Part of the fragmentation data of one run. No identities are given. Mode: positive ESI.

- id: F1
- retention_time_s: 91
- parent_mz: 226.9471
Peak,m/z (Th),rel_int
1,97.047,1456
2,100.111,1456
3,131.070,2215
4,139.055,2785
5,143.073,2595
6,157.076,1709
7,158.963,9999
8,187.140,1582
9,209.145,1772
10,225.195,1836

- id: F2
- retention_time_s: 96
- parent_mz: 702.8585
Peak,m/z (Th),rel_int
1,158.964,3403
2,175.034,9809
3,204.059,3427
4,226.952,7446
5,244.130,3640
6,264.131,2861
7,298.118,1844
8,409.181,1820
9,441.297,9999
10,442.301,5390

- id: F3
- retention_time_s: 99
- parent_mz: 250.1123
Peak,m/z (Th),rel_int
1,95.059,629
2,103.052,1326
3,110.070,1138
4,120.080,9999
5,121.084,726
6,130.064,1805
7,132.044,1409
8,158.060,2285
9,166.089,817
10,193.135,1041

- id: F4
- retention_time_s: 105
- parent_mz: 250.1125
Peak,m/z (Th),rel_int
1,95.059,378
2,102.054,264
3,103.053,1815
4,107.048,420
5,110.070,438
6,120.080,9999
7,121.081,609
8,130.065,270
9,166.086,1774
10,193.134,480

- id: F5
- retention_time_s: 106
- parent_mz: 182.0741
Peak,m/z (Th),rel_int
1,97.966,2666
2,101.002,9999
3,107.069,1618
4,110.076,2190
5,117.065,2856
6,118.940,2047
7,127.060,2047
8,130.063,2524
9,137.081,2190
10,166.989,1666

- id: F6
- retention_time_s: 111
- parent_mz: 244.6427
Peak,m/z (Th),rel_int
1,120.079,4658
2,129.065,3257
3,129.102,1501
4,130.086,1476
5,147.112,1610
6,197.128,9999
7,198.131,1529
8,217.134,1181
9,225.123,4782
10,226.125,825

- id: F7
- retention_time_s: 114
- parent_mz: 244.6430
Peak,m/z (Th),rel_int
1,120.080,5058
2,129.065,3232
3,129.102,2044
4,130.086,1698
5,147.112,2192
6,169.134,618
7,197.129,9999
8,198.131,1667
9,217.134,1490
10,225.123,4628

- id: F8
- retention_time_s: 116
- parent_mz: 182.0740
Peak,m/z (Th),rel_int
1,97.967,7607
2,100.930,3547
3,101.002,9999
4,107.057,2949
5,110.071,3376
6,115.052,4016
7,120.066,2264
8,121.075,4785
9,130.064,2264
10,158.093,2435

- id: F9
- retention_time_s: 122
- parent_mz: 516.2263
Peak,m/z (Th),rel_int
1,102.053,730
2,136.075,1153
3,155.081,1648
4,187.108,1080
5,205.081,1219
6,225.125,1066
7,259.110,1492
8,261.124,6196
9,302.135,9999
10,303.137,1324

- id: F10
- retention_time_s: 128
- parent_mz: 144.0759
Peak,m/z (Th),rel_int
1,103.054,1205
2,115.054,9999
3,116.058,2032
4,117.056,5101
5,117.068,4606
6,127.055,916
7,128.049,1033
8,129.056,675
9,141.058,454
10,142.064,1935

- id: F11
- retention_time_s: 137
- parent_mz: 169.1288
Peak,m/z (Th),rel_int
1,103.052,3435
2,107.060,3073
3,108.067,3269
4,111.985,2514
5,120.078,2290
6,121.075,9999
7,122.082,4943
8,124.051,1843
9,149.072,1676
10,167.081,1732

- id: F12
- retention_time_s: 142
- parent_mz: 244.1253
Peak,m/z (Th),rel_int
1,103.054,2187
2,110.071,6337
3,120.080,9999
4,129.067,2076
5,130.048,2254
6,130.065,4487
7,130.086,1517
8,154.072,1786
9,156.080,4709
10,170.058,1562

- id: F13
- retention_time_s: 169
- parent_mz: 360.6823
Peak,m/z (Th),rel_int
1,110.070,9999
2,116.070,5722
3,129.102,5580
4,141.101,928
5,156.078,840
6,166.061,718
7,181.097,1074
8,187.087,695
9,251.150,866
10,289.160,1005

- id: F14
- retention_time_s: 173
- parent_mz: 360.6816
Peak,m/z (Th),rel_int
1,110.070,9999
2,111.074,651
3,116.069,7143
4,129.101,6103
5,156.076,1282
6,166.060,923
7,176.120,1013
8,187.086,1308
9,211.108,859
10,220.087,884

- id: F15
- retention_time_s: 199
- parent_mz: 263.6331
Peak,m/z (Th),rel_int
1,103.054,2861
2,104.053,1698
3,110.070,2507
4,116.069,1958
5,120.080,9999
6,128.070,3200
7,130.065,4174
8,147.091,1328
9,175.087,4221
10,203.086,1242

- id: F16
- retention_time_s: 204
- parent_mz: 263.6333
Peak,m/z (Th),rel_int
1,103.053,2001
2,110.070,2505
3,116.069,2481
4,120.045,855
5,120.080,9999
6,121.081,771
7,128.070,1481
8,129.102,1129
9,130.065,906
10,170.060,1604

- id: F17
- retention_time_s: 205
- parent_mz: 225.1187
Peak,m/z (Th),rel_int
1,96.043,814
2,108.043,4126
3,112.020,672
4,116.070,914
5,125.070,5751
6,129.103,1372
7,153.996,1382
8,158.027,6445
9,181.097,6791
10,212.038,9999

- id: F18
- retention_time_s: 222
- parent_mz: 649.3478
Peak,m/z (Th),rel_int
1,227.139,1473
2,314.171,1756
3,459.245,1252
4,618.844,1693
5,619.345,1097
6,640.839,9999
7,641.340,6352
8,641.842,2204
9,647.323,825
10,649.352,2697

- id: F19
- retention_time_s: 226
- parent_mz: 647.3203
Peak,m/z (Th),rel_int
1,133.060,1360
2,199.144,1235
3,227.139,4834
4,298.176,1846
5,314.171,2356
6,618.844,2285
7,619.345,1528
8,640.839,9999
9,641.340,6493
10,641.842,2049

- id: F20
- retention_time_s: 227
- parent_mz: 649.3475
Peak,m/z (Th),rel_int
1,227.139,1454
2,298.176,739
3,314.171,2104
4,618.843,1622
5,619.346,940
6,640.839,9999
7,641.340,6337
8,641.841,2241
9,642.343,568
10,649.352,2890

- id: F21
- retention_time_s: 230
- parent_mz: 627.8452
Peak,m/z (Th),rel_int
1,213.087,3557
2,244.129,2663
3,282.108,2266
4,312.156,2505
5,359.156,3846
6,381.176,2346
7,480.244,1872
8,528.230,3490
9,626.311,2985
10,627.849,9999

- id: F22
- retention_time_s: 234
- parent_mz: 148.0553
Peak,m/z (Th),rel_int
1,96.079,1483
2,100.933,1373
3,103.053,9999
4,105.068,1867
5,107.048,1428
6,116.049,1648
7,117.055,1867
8,118.063,1428
9,120.077,1263
10,134.859,1373

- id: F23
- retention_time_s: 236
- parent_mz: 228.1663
Peak,m/z (Th),rel_int
1,110.069,4143
2,116.073,3784
3,117.061,2746
4,125.068,4638
5,129.102,9999
6,138.129,3737
7,162.090,3693
8,181.098,3693
9,187.086,2746
10,199.084,3017

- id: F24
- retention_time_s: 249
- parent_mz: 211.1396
Peak,m/z (Th),rel_int
1,98.059,7197
2,114.090,2722
3,127.086,696
4,137.070,840
5,138.127,4829
6,153.065,1899
7,154.073,9999
8,155.078,878
9,155.153,1996
10,183.149,3386

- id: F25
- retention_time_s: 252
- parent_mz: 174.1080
Peak,m/z (Th),rel_int
1,96.954,867
2,104.051,2245
3,117.069,1044
4,118.066,1022
5,128.050,3110
6,128.063,1444
7,129.070,1511
8,132.043,822
9,132.101,9999
10,138.091,911

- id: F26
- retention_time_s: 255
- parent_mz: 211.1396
Peak,m/z (Th),rel_int
1,98.059,8822
2,114.090,4460
3,127.086,862
4,138.127,4836
5,153.066,1704
6,154.073,9999
7,155.078,776
8,155.153,2287
9,167.060,885
10,183.149,3640

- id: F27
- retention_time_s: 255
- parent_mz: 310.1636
Peak,m/z (Th),rel_int
1,104.052,9311
2,120.080,1363
3,129.101,2005
4,130.086,1343
5,147.112,3381
6,217.134,2544
7,226.155,1221
8,244.165,9999
9,245.129,1080
10,245.168,1285

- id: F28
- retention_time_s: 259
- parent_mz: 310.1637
Peak,m/z (Th),rel_int
1,104.052,8891
2,120.080,1219
3,129.102,1653
4,147.112,2553
5,201.123,1495
6,217.134,2145
7,226.155,1081
8,244.165,9999
9,245.129,1091
10,245.168,1221

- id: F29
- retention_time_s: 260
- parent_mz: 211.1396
Peak,m/z (Th),rel_int
1,98.059,9745
2,110.059,1153
3,114.090,9999
4,127.086,1133
5,138.127,6708
6,153.065,1129
7,154.073,5063
8,155.153,1028
9,166.122,991
10,183.149,3266

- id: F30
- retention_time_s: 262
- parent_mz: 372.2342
Peak,m/z (Th),rel_int
1,126.102,330
2,159.092,579
3,188.071,671
4,205.097,309
5,230.165,318
6,256.212,192
7,279.198,3423
8,279.699,928
9,342.714,200
10,372.237,9999

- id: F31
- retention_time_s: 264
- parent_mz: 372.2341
Peak,m/z (Th),rel_int
1,112.086,195
2,126.102,409
3,159.092,589
4,188.070,700
5,205.097,305
6,223.157,230
7,279.198,3288
8,279.699,880
9,342.713,216
10,372.238,9999

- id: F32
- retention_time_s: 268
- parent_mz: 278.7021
Peak,m/z (Th),rel_int
1,120.080,3774
2,131.048,1288
3,136.075,1522
4,192.093,3213
5,193.095,867
6,203.085,1219
7,205.100,1644
8,220.088,9999
9,221.092,1919
10,235.112,1271

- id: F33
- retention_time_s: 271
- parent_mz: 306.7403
Peak,m/z (Th),rel_int
1,114.090,9999
2,116.069,2381
3,142.086,6547
4,171.149,3647
5,185.165,4135
6,188.176,5346
7,199.144,1496
8,213.160,6728
9,287.244,1551
10,306.744,1686

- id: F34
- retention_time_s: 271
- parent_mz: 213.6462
Peak,m/z (Th),rel_int
1,98.059,4780
2,114.090,3200
3,120.078,606
4,138.126,1600
5,154.074,1160
6,155.154,837
7,168.100,602
8,183.149,2189
9,211.144,9999
10,212.145,1290

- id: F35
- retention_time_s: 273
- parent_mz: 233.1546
Peak,m/z (Th),rel_int
1,112.086,5698
2,118.083,5532
3,120.081,9945
4,129.102,5810
5,130.064,5751
6,132.101,9999
7,157.110,5141
8,185.165,6703
9,187.087,4748
10,231.172,8881

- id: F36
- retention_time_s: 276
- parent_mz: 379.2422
Peak,m/z (Th),rel_int
1,112.086,245
2,126.102,410
3,159.092,618
4,188.070,826
5,205.097,304
6,230.165,434
7,256.213,229
8,286.206,3415
9,286.707,1043
10,379.245,9999

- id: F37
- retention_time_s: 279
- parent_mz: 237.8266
Peak,m/z (Th),rel_int
1,112.086,3855
2,130.064,5307
3,132.080,2401
4,146.059,2915
5,157.108,4704
6,159.092,9999
7,170.060,2549
8,174.135,2063
9,188.071,6308
10,225.170,1715

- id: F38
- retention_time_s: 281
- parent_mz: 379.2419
Peak,m/z (Th),rel_int
1,112.086,174
2,126.102,273
3,159.092,499
4,188.070,621
5,205.097,275
6,230.165,313
7,286.206,2920
8,286.707,874
9,370.733,174
10,379.245,9999

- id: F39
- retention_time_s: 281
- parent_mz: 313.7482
Peak,m/z (Th),rel_int
1,114.090,9999
2,115.094,644
3,142.085,9599
4,143.089,632
5,185.165,2042
6,188.175,2658
7,196.133,947
8,213.160,4370
9,301.260,1102
10,313.752,1049

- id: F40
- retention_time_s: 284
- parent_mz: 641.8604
Peak,m/z (Th),rel_int
1,227.140,1656
2,229.155,1638
3,379.246,1859
4,413.239,6635
5,553.333,3828
6,633.352,9999
7,633.851,6396
8,634.353,2489
9,639.279,2656
10,641.864,2685

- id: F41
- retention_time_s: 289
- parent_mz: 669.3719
Peak,m/z (Th),rel_int
1,126.054,2536
2,183.149,8056
3,211.144,9999
4,248.124,1961
5,308.197,3742
6,458.262,2174
7,459.247,1916
8,555.314,8036
9,556.300,7953
10,557.303,2049

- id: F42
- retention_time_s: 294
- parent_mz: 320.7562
Peak,m/z (Th),rel_int
1,103.122,1286
2,114.090,8988
3,142.085,9999
4,143.089,801
5,185.165,2375
6,196.133,834
7,202.191,3322
8,213.160,5122
9,315.275,1593
10,320.760,2414

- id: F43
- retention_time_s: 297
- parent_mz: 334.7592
Peak,m/z (Th),rel_int
1,114.090,9999
2,115.094,641
3,142.086,9008
4,143.089,628
5,185.165,4375
6,213.161,5004
7,230.197,1792
8,326.245,4787
9,327.248,839
10,334.763,1898

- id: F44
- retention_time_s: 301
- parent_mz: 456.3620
Peak,m/z (Th),rel_int
1,98.059,1828
2,116.070,722
3,126.054,2018
4,169.133,6479
5,197.128,5898
6,229.155,1113
7,263.139,9999
8,264.142,1444
9,360.192,9975
10,361.195,2173

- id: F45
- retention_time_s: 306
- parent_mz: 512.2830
Peak,m/z (Th),rel_int
1,138.126,677
2,159.113,2514
3,187.108,2348
4,215.139,9999
5,216.142,1312
6,217.137,643
7,229.155,1888
8,251.139,1108
9,252.171,590
10,328.223,767

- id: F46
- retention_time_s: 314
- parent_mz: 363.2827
Peak,m/z (Th),rel_int
1,114.090,6782
2,142.086,9999
3,185.165,3506
4,188.176,3440
5,213.160,5766
6,214.163,842
7,316.167,810
8,326.244,6533
9,327.247,1041
10,363.286,3847

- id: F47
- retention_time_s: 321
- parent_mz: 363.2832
Peak,m/z (Th),rel_int
1,114.090,3278
2,116.070,4686
3,142.085,4312
4,188.175,1975
5,213.160,3723
6,289.154,1571
7,316.165,9999
8,317.166,1608
9,326.244,3003
10,345.143,2234

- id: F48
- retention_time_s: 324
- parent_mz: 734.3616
Peak,m/z (Th),rel_int
1,120.080,1078
2,136.074,718
3,147.076,970
4,233.128,1031
5,244.129,7885
6,245.131,1489
7,261.123,1741
8,408.191,957
9,652.836,493
10,734.365,9999

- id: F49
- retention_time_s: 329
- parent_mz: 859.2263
Peak,m/z (Th),rel_int
1,97.027,210
2,136.061,6796
3,137.064,383
4,348.070,9999
5,349.073,1090
6,410.026,482
7,540.035,803
8,647.224,212
9,859.229,565

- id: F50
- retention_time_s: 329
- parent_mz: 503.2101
Peak,m/z (Th),rel_int
1,130.064,915
2,183.092,1146
3,184.076,4863
4,185.079,583
5,188.071,638
6,229.097,9999
7,230.100,1164
8,257.092,411
9,283.144,366
10,503.213,478

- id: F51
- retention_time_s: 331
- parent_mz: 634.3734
Peak,m/z (Th),rel_int
1,229.155,3269
2,244.129,9999
3,312.192,1438
4,326.208,3444
5,360.192,3230
6,361.195,1774
7,609.339,1359
8,625.864,5185
9,626.366,3447
10,634.378,2292

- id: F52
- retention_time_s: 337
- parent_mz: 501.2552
Peak,m/z (Th),rel_int
1,116.070,2178
2,184.075,487
3,213.087,676
4,229.098,1305
5,229.155,9999
6,230.114,2920
7,230.158,1401
8,231.116,532
9,273.053,571
10,275.140,681

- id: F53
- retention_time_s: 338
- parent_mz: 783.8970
Peak,m/z (Th),rel_int
1,229.155,9999
2,244.129,4433
3,326.205,3349
4,360.192,6879
5,424.206,3252
6,440.248,3596
7,530.296,3071
8,554.319,3794
9,555.317,3874
10,781.441,4729

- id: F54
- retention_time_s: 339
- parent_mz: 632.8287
Peak,m/z (Th),rel_int
1,217.133,1734
2,229.155,9999
3,244.129,9955
4,245.130,2668
5,256.129,2191
6,326.208,2524
7,360.192,5556
8,375.203,3462
9,403.196,2571
10,629.368,1492

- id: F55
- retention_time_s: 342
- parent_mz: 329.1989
Peak,m/z (Th),rel_int
1,98.058,1200
2,120.080,7284
3,128.070,2912
4,169.133,2268
5,170.081,1220
6,171.149,9804
7,197.128,1954
8,199.144,9999
9,263.139,3005
10,298.213,1507

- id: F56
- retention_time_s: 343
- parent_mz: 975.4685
Peak,m/z (Th),rel_int
1,134.071,2429
2,250.144,1800
3,275.149,1621
4,326.208,2929
5,425.192,9999
6,426.195,3249
7,509.197,2075
8,622.282,1910
9,650.276,3208
10,975.470,3278

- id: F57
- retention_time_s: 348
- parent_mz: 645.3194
Peak,m/z (Th),rel_int
1,211.144,1361
2,217.133,2549
3,229.154,9999
4,230.158,1855
5,244.131,967
6,270.109,2066
7,326.245,967
8,389.181,2639
9,417.178,2810
10,645.326,2539

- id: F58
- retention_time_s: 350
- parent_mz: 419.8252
Peak,m/z (Th),rel_int
1,176.056,591
2,215.107,2275
3,232.133,5165
4,233.117,1190
5,250.144,9999
6,274.071,549
7,326.244,1137
8,390.155,1118
9,407.182,3791
10,408.165,1792

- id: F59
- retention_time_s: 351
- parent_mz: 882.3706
Peak,m/z (Th),rel_int
1,232.134,454
2,250.144,1561
3,251.147,320
4,407.181,621
5,408.171,204
6,425.192,9999
7,426.195,2163
8,427.198,363

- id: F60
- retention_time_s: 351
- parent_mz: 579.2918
Peak,m/z (Th),rel_int
1,183.150,731
2,212.103,1012
3,229.155,9999
4,230.158,1384
5,326.207,3232
6,327.212,736
7,440.251,1029
8,570.784,1566
9,571.285,1111
10,579.297,1373

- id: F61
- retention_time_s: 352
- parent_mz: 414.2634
Peak,m/z (Th),rel_int
1,116.070,314
2,126.102,233
3,159.091,762
4,188.070,721
5,205.097,435
6,211.107,235
7,265.186,277
8,321.227,2380
9,321.728,735
10,414.266,9999

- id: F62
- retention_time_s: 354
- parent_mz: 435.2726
Peak,m/z (Th),rel_int
1,143.117,982
2,171.113,965
3,188.072,400
4,275.171,341
5,320.238,1581
6,320.738,497
7,388.255,384
8,413.277,9999
9,413.778,4372
10,414.280,1147

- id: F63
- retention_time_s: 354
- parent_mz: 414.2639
Peak,m/z (Th),rel_int
1,116.070,430
2,149.024,365
3,159.091,561
4,188.070,479
5,205.097,414
6,265.185,330
7,321.227,2120
8,321.728,615
9,322.228,230
10,414.267,9999

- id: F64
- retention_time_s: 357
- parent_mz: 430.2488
Peak,m/z (Th),rel_int
1,169.134,5224
2,171.113,5063
3,197.128,6557
4,199.108,7558
5,263.139,8276
6,280.166,2140
7,296.197,4108
8,298.176,9999
9,360.192,2849
10,397.244,7431

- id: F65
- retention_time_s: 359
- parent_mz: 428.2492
Peak,m/z (Th),rel_int
1,197.128,2247
2,199.108,2145
3,263.139,9999
4,296.197,2575
5,297.187,5908
6,297.689,1888
7,298.176,5214
8,360.192,6464
9,395.265,1448
10,397.244,6733

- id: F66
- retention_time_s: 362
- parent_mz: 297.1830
Peak,m/z (Th),rel_int
1,98.058,1072
2,107.047,1058
3,120.080,7621
4,121.065,1188
5,130.063,1406
6,138.053,1058
7,144.078,1290
8,150.090,9999
9,205.099,1087
10,244.132,956

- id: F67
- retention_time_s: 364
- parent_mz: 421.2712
Peak,m/z (Th),rel_int
1,159.092,243
2,188.071,353
3,205.097,182
4,232.133,177
5,250.144,296
6,255.181,196
7,272.194,213
8,328.234,1857
9,328.736,622
10,421.274,9999

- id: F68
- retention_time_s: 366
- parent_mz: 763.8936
Peak,m/z (Th),rel_int
1,147.076,1306
2,204.087,1283
3,229.155,1348
4,244.129,9999
5,245.132,1571
6,263.139,1434
7,274.092,1991
8,326.207,1351
9,360.192,5268
10,361.195,1488

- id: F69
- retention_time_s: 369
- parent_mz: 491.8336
Peak,m/z (Th),rel_int
1,147.112,859
2,185.129,4594
3,213.159,804
4,256.202,958
5,258.145,807
6,275.172,1031
7,284.197,1749
8,383.266,926
9,388.255,1448
10,491.837,9999

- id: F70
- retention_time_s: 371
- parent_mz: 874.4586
Peak,m/z (Th),rel_int
1,134.071,4333
2,211.145,4289
3,247.155,4729
4,275.150,3982
5,326.208,4401
6,408.189,6586
7,521.272,3942
8,549.267,9999
9,600.349,4250
10,874.461,7475

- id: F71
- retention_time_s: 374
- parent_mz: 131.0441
Peak,m/z (Th),rel_int
1,95.048,665
2,102.045,1034
3,103.053,9999
4,104.056,1095
5,105.043,2573

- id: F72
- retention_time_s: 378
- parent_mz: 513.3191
Peak,m/z (Th),rel_int
1,116.069,8754
2,211.145,1372
3,217.121,2113
4,228.098,1451
5,229.101,1324
6,229.155,9999
7,360.193,1672
8,388.257,1719
9,489.782,1640
10,495.201,1782

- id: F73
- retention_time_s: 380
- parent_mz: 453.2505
Peak,m/z (Th),rel_int
1,116.070,9999
2,120.080,2480
3,147.112,1666
4,185.163,1764
5,213.160,4826
6,215.141,2656
7,229.155,7695
8,230.115,1802
9,245.184,3100
10,453.257,2810

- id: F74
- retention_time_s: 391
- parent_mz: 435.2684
Peak,m/z (Th),rel_int
1,159.092,273
2,188.071,399
3,205.097,257
4,320.237,1852
5,320.739,601
6,413.277,9999
7,413.778,4912
8,414.280,1210
9,414.782,285
10,435.271,471

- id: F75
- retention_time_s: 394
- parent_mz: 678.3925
Peak,m/z (Th),rel_int
1,116.070,3161
2,211.144,4016
3,212.117,7504
4,229.156,4904
5,325.202,3828
6,326.206,3298
7,353.198,7109
8,354.198,3418
9,449.192,9999
10,678.397,6767

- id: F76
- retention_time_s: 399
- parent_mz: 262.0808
Peak,m/z (Th),rel_int
1,109.074,2514
2,134.092,2793
3,134.955,3408
4,152.068,2571
5,156.080,2514
6,176.073,3464
7,192.095,9999
8,203.085,2514
9,209.083,3464
10,219.081,3073

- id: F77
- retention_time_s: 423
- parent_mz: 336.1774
Peak,m/z (Th),rel_int
1,97.990,738
2,109.035,491
3,127.017,1100
4,138.014,809
5,155.042,9999
6,169.028,2108
7,225.145,1183
8,250.176,1074
9,322.162,4377
10,323.166,695

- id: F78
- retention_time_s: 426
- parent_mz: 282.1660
Peak,m/z (Th),rel_int
1,105.033,1118
2,190.076,1191
3,191.086,6547
4,192.093,9745
5,193.097,2351
6,202.078,2323
7,203.085,3862
8,204.093,1656
9,205.100,2250
10,220.088,9999

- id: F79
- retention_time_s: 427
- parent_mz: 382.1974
Peak,m/z (Th),rel_int
1,136.974,3242
2,251.107,4711
3,267.137,3227
4,277.122,5937
5,281.151,2780
6,293.153,3242
7,319.170,3574
8,336.197,3471
9,340.155,3559
10,382.202,9999

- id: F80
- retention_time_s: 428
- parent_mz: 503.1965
Peak,m/z (Th),rel_int
1,120.080,8803
2,121.083,970
3,233.165,9999
4,234.167,1423
5,245.185,7851
6,246.188,854
7,261.160,7529
8,262.163,992
9,374.243,768
10,503.201,1571

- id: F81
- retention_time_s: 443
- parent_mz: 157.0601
Peak,m/z (Th),rel_int
1,102.044,739
2,115.053,1476
3,116.974,332
4,126.045,495
5,127.053,1838
6,128.061,9999
7,129.068,2024
8,145.064,345
9,155.060,1764
10,157.064,307

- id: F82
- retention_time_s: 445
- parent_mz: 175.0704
Peak,m/z (Th),rel_int
1,102.045,462
2,107.049,436
3,115.053,2265
4,117.069,3610
5,118.071,456
6,127.053,1156
7,128.061,9999
8,129.068,3147
9,155.060,2126
10,157.065,764

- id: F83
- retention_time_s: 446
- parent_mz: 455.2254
Peak,m/z (Th),rel_int
1,126.102,9999
2,127.104,1059
3,128.071,283
4,283.120,306
5,334.178,309
6,352.190,1490
7,383.247,312
8,394.211,309
9,411.239,1304
10,412.247,303

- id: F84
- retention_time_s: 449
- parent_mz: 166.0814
Peak,m/z (Th),rel_int
1,103.053,6284
2,107.060,2115
3,116.965,2307
4,117.068,2500
5,120.079,9999
6,121.076,3974
7,123.004,4231
8,123.977,3269
9,142.062,2756
10,145.085,2179

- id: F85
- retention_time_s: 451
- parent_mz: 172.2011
Peak,m/z (Th),rel_int
1,97.992,2619
2,101.081,2558
3,103.054,3869
4,109.000,2322
5,115.054,4465
6,117.067,3989
7,128.060,9999
8,129.068,2380
9,157.063,2500
10,158.031,3452

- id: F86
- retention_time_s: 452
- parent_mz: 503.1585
Peak,m/z (Th),rel_int
1,146.060,1008
2,174.078,600
3,177.024,1278
4,178.032,6806
5,179.035,799
6,205.043,3569
7,207.060,543
8,218.069,2237
9,233.038,579
10,251.048,9999

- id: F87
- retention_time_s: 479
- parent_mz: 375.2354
Peak,m/z (Th),rel_int
1,106.064,9999
2,113.131,3332
3,120.079,3679
4,124.037,2413
5,135.091,5000
6,153.892,2470
7,211.145,2585
8,221.167,2470
9,260.200,3735
10,322.190,2932

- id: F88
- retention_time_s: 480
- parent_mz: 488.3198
Peak,m/z (Th),rel_int
1,106.064,1666
2,116.069,952
3,135.090,9999
4,185.129,1062
5,185.167,1922
6,211.145,1391
7,213.160,3076
8,248.176,2802
9,258.146,970
10,276.172,1300

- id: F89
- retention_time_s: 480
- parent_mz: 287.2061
Peak,m/z (Th),rel_int
1,95.083,6161
2,116.033,4650
3,118.065,3662
4,135.090,8432
5,135.115,4533
6,152.948,3257
7,154.066,3198
8,183.148,3779
9,211.144,9999
10,224.200,4243

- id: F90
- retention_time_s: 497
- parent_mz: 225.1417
Peak,m/z (Th),rel_int
1,105.033,3174
2,115.054,3825
3,134.956,4653
4,145.930,2435
5,168.068,2174
6,169.076,5175
7,181.097,2566
8,205.076,2522
9,206.084,9999
10,207.093,6132

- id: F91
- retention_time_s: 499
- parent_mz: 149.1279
Peak,m/z (Th),rel_int
1,97.991,1338
2,100.002,1189
3,103.053,9999
4,105.042,2416
5,105.072,1859
6,107.084,1933
7,116.906,1487
8,118.063,1561
9,120.093,2342
10,131.049,1376

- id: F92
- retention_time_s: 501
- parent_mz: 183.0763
Peak,m/z (Th),rel_int
1,97.967,3462
2,115.053,9999
3,127.054,3103
4,128.061,6977
5,129.069,3862
6,153.070,6523
7,154.077,3647
8,155.060,3940
9,155.085,8119
10,165.070,7284

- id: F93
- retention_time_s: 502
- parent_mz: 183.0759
Peak,m/z (Th),rel_int
1,115.053,7875
2,127.054,3803
3,128.061,7548
4,129.070,5966
5,152.061,4553
6,153.070,9320
7,154.076,4299
8,155.059,3877
9,155.085,9975
10,165.070,9999

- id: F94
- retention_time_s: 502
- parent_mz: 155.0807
Peak,m/z (Th),rel_int
1,115.053,8993
2,116.057,2009
3,126.045,2634
4,127.054,5112
5,128.061,9999
6,129.068,6049
7,141.070,1473
8,145.063,1853
9,152.061,4375
10,153.070,5024

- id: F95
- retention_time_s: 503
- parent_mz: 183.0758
Peak,m/z (Th),rel_int
1,115.053,7997
2,128.062,4379
3,129.069,6352
4,141.070,2303
5,152.062,4628
6,153.068,7748
7,154.076,2148
8,155.059,3078
9,155.084,7211
10,165.070,9999

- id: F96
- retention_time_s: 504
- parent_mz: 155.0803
Peak,m/z (Th),rel_int
1,100.942,1150
2,105.046,1069
3,115.053,5175
4,126.045,1836
5,127.053,4711
6,128.062,6655
7,129.068,2739
8,141.068,1506
9,152.061,2411
10,153.069,9999

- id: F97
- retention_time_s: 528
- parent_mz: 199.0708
Peak,m/z (Th),rel_int
1,115.053,4921
2,124.112,2051
3,128.062,2693
4,152.062,9999
5,153.068,8051
6,154.073,3794
7,165.070,7485
8,166.076,2461
9,181.064,2795
10,197.058,2333

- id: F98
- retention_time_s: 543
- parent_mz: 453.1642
Peak,m/z (Th),rel_int
1,112.072,1189
2,119.085,1152
3,124.969,1003
4,129.100,1078
5,147.111,1450
6,199.146,1078
7,283.226,1487
8,359.138,1189
9,423.175,1041
10,453.168,9999

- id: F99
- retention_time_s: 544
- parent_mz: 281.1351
Peak,m/z (Th),rel_int
1,107.084,4194
2,135.080,1886
3,191.085,7245
4,192.094,9521
5,193.097,1765
6,202.078,2287
7,203.085,4213
8,204.092,1733
9,205.100,1600
10,220.088,9999

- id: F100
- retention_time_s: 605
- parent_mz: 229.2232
Peak,m/z (Th),rel_int
1,103.057,5000
2,121.021,6062
3,125.071,9999
4,126.126,5000
5,128.962,7426
6,153.889,5454
7,181.098,9398
8,186.222,6667
9,192.096,7580
10,221.093,5454

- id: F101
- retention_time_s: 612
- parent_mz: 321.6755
Peak,m/z (Th),rel_int
1,97.065,4382
2,179.090,3764
3,217.785,7343
4,273.170,6293
5,275.135,6479
6,282.176,9999
7,295.683,7343
8,296.183,6171
9,304.684,9071
10,305.191,3889

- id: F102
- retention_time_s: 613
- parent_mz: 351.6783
Peak,m/z (Th),rel_int
1,205.093,1445
2,247.130,939
3,275.134,1182
4,303.672,2636
5,312.676,4504
6,313.177,2320
7,321.680,9999
8,322.182,3164
9,322.683,1318
10,330.686,3691

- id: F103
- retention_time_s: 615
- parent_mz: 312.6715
Peak,m/z (Th),rel_int
1,116.044,3977
2,117.018,3977
3,121.102,4216
4,130.064,3855
5,136.975,9999
6,150.130,3977
7,160.117,5541
8,184.955,3855
9,188.089,4338
10,284.137,4699

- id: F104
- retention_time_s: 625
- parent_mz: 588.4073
Peak,m/z (Th),rel_int
1,122.095,4094
2,185.165,4414
3,213.160,8061
4,227.175,5717
5,235.181,4184
6,263.175,9999
7,326.244,4785
8,376.258,7226
9,475.328,3254
10,588.408,2514

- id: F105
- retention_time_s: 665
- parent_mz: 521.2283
Peak,m/z (Th),rel_int
1,105.032,1072
2,175.033,1111
3,211.112,1121
4,267.101,1387
5,388.131,2920
6,415.153,1484
7,430.176,9999
8,431.179,3352
9,479.184,1062
10,521.231,1809

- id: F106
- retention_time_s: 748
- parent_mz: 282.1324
Peak,m/z (Th),rel_int
1,192.093,3086
2,200.084,1686
3,207.092,2768
4,214.100,3164
5,215.107,3725
6,220.089,3762
7,222.115,7367
8,229.123,1894
9,231.121,1715
10,252.126,9999

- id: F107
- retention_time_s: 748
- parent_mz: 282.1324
Peak,m/z (Th),rel_int
1,207.091,2934
2,208.099,1728
3,214.100,2489
4,215.107,3278
5,222.115,7646
6,223.121,1931
7,229.123,2785
8,231.120,2661
9,243.120,1405
10,252.126,9999

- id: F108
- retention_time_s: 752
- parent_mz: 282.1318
Peak,m/z (Th),rel_int
1,192.093,1164
2,207.092,1880
3,214.099,1633
4,215.106,1968
5,220.087,1428
6,222.115,5502
7,223.121,1297
8,229.123,2063
9,231.120,2091
10,252.126,9999

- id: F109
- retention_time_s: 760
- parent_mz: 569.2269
Peak,m/z (Th),rel_int
1,117.069,140
2,128.069,197
3,158.966,279
4,175.034,188
5,177.035,164
6,184.889,270
7,200.865,221
8,254.889,135
9,457.073,168
10,569.230,9999

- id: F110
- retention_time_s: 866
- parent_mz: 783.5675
Peak,m/z (Th),rel_int
1,301.141,408
2,393.297,9999
3,394.300,2103
4,395.303,314
5,413.266,5493
6,414.269,1272
7,415.272,205

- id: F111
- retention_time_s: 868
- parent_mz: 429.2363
Peak,m/z (Th),rel_int
1,95.082,958
2,158.964,8935
3,175.039,1010
4,179.000,907
5,226.953,9999
6,287.179,1088
7,324.164,933
8,393.295,1632
9,427.237,1036
10,427.282,907

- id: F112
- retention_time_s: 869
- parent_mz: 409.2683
Peak,m/z (Th),rel_int
1,135.003,561
2,171.007,869
3,175.033,561
4,184.887,435
5,189.016,2907
6,207.029,498
7,301.141,9999
8,301.182,348
9,302.144,908
10,407.355,474

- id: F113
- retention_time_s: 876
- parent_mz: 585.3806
Peak,m/z (Th),rel_int
1,159.998,1108
2,175.034,3855
3,311.010,1132
4,311.135,888
5,329.145,5165
6,330.148,1359
7,582.400,2324
8,582.902,1728
9,583.408,757
10,585.385,9999

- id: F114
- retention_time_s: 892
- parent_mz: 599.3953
Peak,m/z (Th),rel_int
1,159.999,1037
2,175.035,705
3,226.951,931
4,282.169,749
5,299.199,572
6,301.211,864
7,325.151,745
8,343.161,5283
9,344.164,757
10,599.401,9999

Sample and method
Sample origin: Photorhabdus or Xenorhabdus
Mass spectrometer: impact
Preparation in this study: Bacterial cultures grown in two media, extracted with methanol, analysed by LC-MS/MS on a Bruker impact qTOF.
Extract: methanol
Material: bacterial culture extract
Method: Bruker impact qTOF LC-MS/MS
Title: PhotoXeno Thai screen
Accession: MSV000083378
